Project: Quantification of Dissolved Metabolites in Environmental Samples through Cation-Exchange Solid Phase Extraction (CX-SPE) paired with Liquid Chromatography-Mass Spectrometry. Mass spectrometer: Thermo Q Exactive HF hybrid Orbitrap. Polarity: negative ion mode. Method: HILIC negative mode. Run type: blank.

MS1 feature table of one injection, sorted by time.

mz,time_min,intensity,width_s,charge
97.065,1.85,3.7e4,17,-
96.019,1.85,3.3e4,12,-
153.055,1.86,1.5e5,6,-
154.087,1.86,1.4e5,129,-
197.082,1.86,8.5e4,28,-
141.091,1.86,6.0e4,13,-
193.073,1.86,5.1e4,4,-
61.116,1.88,1.7e5,21,-
268.828,1.88,1.3e5,7,-
165.055,1.88,1.1e5,6,-
61.036,1.88,7.4e4,49,-
211.276,1.88,6.9e4,13,-
193.050,1.88,5.9e4,13,-
227.125,1.88,5.0e4,9,-
154.062,1.88,4.8e4,24,-
204.951,1.88,4.4e4,4,-
263.057,1.88,4.4e4,4,-
386.183,1.88,4.1e4,49,-
155.071,1.89,1.6e5,7,-
111.044,1.91,9.2e4,7,-
270.826,1.91,9.1e4,7,-
296.142,1.91,7.8e4,14,-
266.830,1.91,7.2e4,7,-
123.008,1.91,5.6e4,20,-
250.854,1.91,3.9e4,6,-
269.249,1.91,3.6e4,18,-
123.044,1.91,3.6e4,21,-
162.982,1.91,3.5e4,9,-
137.024,1.92,8.5e4,5,-
300.171,1.92,6.4e4,6,-
225.008,1.92,5.6e4,8,-
246.998,1.92,5.3e4,6,-
179.034,1.92,4.6e4,14,-
129.055,1.94,1.4e5,7,-
117.091,1.94,1.1e5,8,-
281.161,1.94,9.2e4,7,-
134.864,1.94,7.0e4,21,-
339.905,1.94,4.7e4,22,-
93.008,1.95,2.2e5,12,-
69.008,1.95,1.8e5,5,-
108.019,1.95,1.7e5,14,-
98.035,1.95,9.1e4,14,-
212.017,1.95,8.2e4,30,-
84.027,1.95,7.2e4,23,-
176.057,1.95,5.7e4,21,-
326.188,1.95,5.4e4,23,-
205.073,1.95,5.1e4,8,-
108.044,1.95,4.9e4,60,-
322.875,1.95,4.3e4,5,-
164.065,1.95,3.9e4,23,-
123.030,1.95,3.8e4,12,-
115.050,1.95,3.7e4,48,-
112.051,1.95,3.5e4,27,-
76.987,1.97,1.3e5,5,-
125.035,1.97,1.3e5,14,-
168.030,1.97,9.9e4,7,-
84.008,1.97,9.8e4,128,-
215.002,1.97,9.3e4,7,-
147.030,1.97,6.1e4,11,-
108.039,1.97,6.0e4,13,-
66.017,1.97,6.0e4,19,-
266.849,1.97,5.3e4,13,-
264.851,1.97,4.2e4,8,-
146.024,1.99,9.4e4,20,-
183.030,1.99,5.0e4,12,-
183.004,1.99,4.5e4,5,-
135.035,1.99,4.0e4,21,-
159.102,2.00,1.3e5,8,-
214.935,2.00,1.2e5,8,-
146.054,2.00,4.8e4,59,-
257.240,2.00,4.8e4,11,-
255.100,2.00,4.2e4,24,-
61.017,2.02,2.3e5,15,-
216.933,2.02,1.2e5,9,-
214.145,2.02,7.3e4,5,-
147.044,2.02,6.9e4,5,-
133.065,2.02,6.8e4,25,-
151.051,2.02,5.5e4,14,-
383.193,2.02,5.3e4,9,-
241.085,2.02,4.7e4,20,-
163.039,2.03,1.7e5,5,-
131.070,2.03,1.5e5,7,-
200.057,2.03,4.7e4,25,-
195.067,2.03,3.6e4,7,-
114.055,2.03,3.5e4,17,-
173.118,2.05,1.8e5,12,-
237.134,2.05,7.6e4,7,-
150.049,2.05,6.2e4,9,-
113.060,2.05,5.9e4,58,-
90.009,2.06,2.3e5,21,-
135.044,2.06,1.8e5,10,-
190.073,2.06,1.1e5,21,-
133.059,2.06,8.6e4,13,-
120.019,2.06,8.3e4,40,-
237.090,2.06,6.7e4,27,-
117.020,2.06,5.6e4,9,-
121.059,2.06,5.6e4,12,-
201.089,2.06,5.3e4,11,-
159.030,2.06,5.1e4,9,-
240.089,2.06,4.5e4,14,-
229.084,2.06,4.3e4,10,-
260.130,2.06,3.9e4,70,-
187.061,2.08,2.1e5,13,1
135.062,2.08,6.2e4,6,-
126.030,2.08,4.9e4,7,-
137.071,2.08,3.5e4,15,-
141.018,2.10,9.8e4,5,-
195.082,2.10,6.9e4,7,-
227.121,2.10,5.3e4,13,-
285.271,2.10,3.6e4,13,-
149.024,2.11,2.0e5,9,-
244.964,2.11,8.2e4,5,-
100.960,2.11,7.4e4,6,-
242.966,2.11,6.7e4,9,-
243.100,2.11,5.9e4,17,-
139.937,2.11,3.5e4,77,-
172.097,2.13,1.3e5,6,-
140.046,2.13,8.8e4,9,-
178.062,2.13,5.2e4,24,-
269.046,2.13,5.2e4,5,-
258.922,2.13,4.6e4,13,-
232.084,2.13,3.5e4,13,-
136.016,2.14,6.7e4,7,-
205.050,2.14,4.6e4,51,-
328.156,2.14,3.4e4,27,-
151.039,2.16,2.0e5,8,-
339.166,2.16,1.5e5,7,-
132.867,2.16,1.1e5,60,-
115.039,2.16,9.8e4,18,-
123.901,2.16,9.7e4,22,-
141.091,2.16,7.0e4,5,-
252.088,2.16,6.7e4,8,-
192.932,2.18,3.7e4,5,-
151.092,2.19,2.0e5,7,-
116.934,2.19,1.8e5,30,-
134.071,2.19,1.5e5,16,-
179.034,2.19,8.4e4,6,-
174.067,2.19,7.2e4,20,-
61.998,2.19,6.7e4,31,-
229.050,2.19,5.9e4,13,-
187.073,2.19,5.3e4,31,-
174.108,2.19,5.3e4,6,-
139.092,2.19,4.9e4,5,-
83.043,2.19,4.8e4,7,-
178.073,2.19,4.3e4,24,-
261.135,2.19,4.2e4,6,-
137.054,2.19,4.1e4,7,-
155.045,2.19,3.8e4,16,-
174.954,2.19,3.7e4,10,-
205.109,2.19,3.5e4,12,-
147.056,2.19,3.5e4,27,-
96.019,2.19,3.5e4,8,-
153.019,2.19,3.5e4,6,-
149.000,2.21,8.5e4,5,-
269.103,2.21,4.2e4,33,-
111.055,2.22,1.7e5,17,-
141.000,2.22,1.5e5,27,-
92.021,2.22,1.0e5,4,-
103.075,2.22,8.3e4,5,-
176.082,2.22,5.5e4,10,-
198.954,2.22,3.4e4,10,-
94.029,2.24,1.1e5,26,-
166.080,2.24,1.1e5,7,-
198.940,2.24,9.7e4,4,-
131.070,2.24,9.4e4,5,-
201.113,2.24,9.3e4,6,-
141.055,2.24,8.9e4,6,-
127.039,2.24,7.7e4,8,-
150.055,2.24,7.5e4,4,-
125.060,2.24,6.7e4,5,-
233.103,2.24,6.5e4,6,-
171.029,2.24,5.2e4,9,-
211.097,2.24,5.0e4,15,-
229.072,2.24,4.9e4,9,-
123.044,2.24,4.3e4,8,-
229.108,2.24,3.8e4,15,-
125.023,2.24,3.7e4,6,-
175.098,2.24,3.7e4,8,-
83.049,2.24,3.5e4,6,-
172.142,2.24,3.4e4,7,-
187.097,2.25,2.3e5,5,-
111.008,2.25,2.1e5,4,-
143.034,2.25,2.1e5,9,-
201.077,2.25,2.0e5,7,-
173.045,2.25,1.5e5,9,-
215.092,2.25,1.3e5,8,-
179.071,2.25,1.1e5,4,-
170.082,2.25,1.0e5,5,-
185.045,2.25,1.0e5,12,-
155.071,2.25,9.3e4,7,-
313.176,2.25,9.3e4,4,-
231.088,2.25,7.2e4,7,-
152.071,2.25,6.2e4,88,-
215.056,2.25,5.6e4,11,-
217.072,2.25,5.1e4,23,-
109.065,2.25,4.8e4,8,-
181.051,2.25,4.2e4,8,-
97.065,2.25,4.2e4,6,-
101.035,2.25,3.9e4,41,-
217.108,2.25,3.8e4,12,-
